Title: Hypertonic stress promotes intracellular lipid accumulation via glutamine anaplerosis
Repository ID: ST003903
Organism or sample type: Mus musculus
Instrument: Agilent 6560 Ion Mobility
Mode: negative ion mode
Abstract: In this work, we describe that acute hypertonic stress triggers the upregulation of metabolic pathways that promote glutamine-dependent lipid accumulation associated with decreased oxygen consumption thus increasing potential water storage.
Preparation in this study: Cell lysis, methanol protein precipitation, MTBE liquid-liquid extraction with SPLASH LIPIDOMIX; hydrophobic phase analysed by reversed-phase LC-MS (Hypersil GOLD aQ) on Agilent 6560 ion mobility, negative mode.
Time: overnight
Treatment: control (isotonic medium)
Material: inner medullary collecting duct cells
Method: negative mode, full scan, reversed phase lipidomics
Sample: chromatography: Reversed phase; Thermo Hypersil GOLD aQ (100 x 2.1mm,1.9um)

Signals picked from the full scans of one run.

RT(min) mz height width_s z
9.55 369.008 1.1e4 20 -
9.55 575.028 1.1e4 176 -
9.55 523.021 1.1e4 160 -
9.55 788.543 1.1e4 164 2
9.55 689.037 1.1e4 324 -
9.55 691.036 1.1e4 323 -
9.55 593.513 1.1e4 17 -
9.55 623.032 1.1e4 332 -
9.55 657.035 1.1e4 204 -
9.55 741.040 1.1e4 319 -
9.55 631.030 1.0e4 320 -
9.55 705.038 1.0e4 319 -
9.55 479.446 1.0e4 9 -
9.55 185.081 1.0e4 12 -
9.55 735.042 1.0e4 320 -
9.55 695.035 9.9e3 322 -
9.55 745.040 9.9e3 318 -
9.55 765.043 9.9e3 324 -
9.55 373.186 9.9e3 17 -
9.55 555.024 9.8e3 21 -
9.55 635.032 9.8e3 295 -
9.55 755.042 9.7e3 321 -
9.55 777.043 9.6e3 266 -
9.55 721.040 9.5e3 328 -
9.55 729.040 9.4e3 270 -
9.55 821.048 9.2e3 322 -
9.55 415.232 9.2e3 17 -
9.55 823.047 9.2e3 322 -
9.55 819.047 9.1e3 239 -
9.55 839.049 9.0e3 318 -
9.55 565.517 8.9e3 12 -
9.55 831.049 8.9e3 322 -
9.55 447.222 8.6e3 10 -
9.55 523.471 8.5e3 31 -
9.55 905.054 8.5e3 317 -
9.55 929.057 8.4e3 239 -
9.55 453.394 8.4e3 17 -
9.55 231.087 8.3e3 7 -
9.55 889.053 8.3e3 319 -
9.55 507.279 8.2e3 4 -
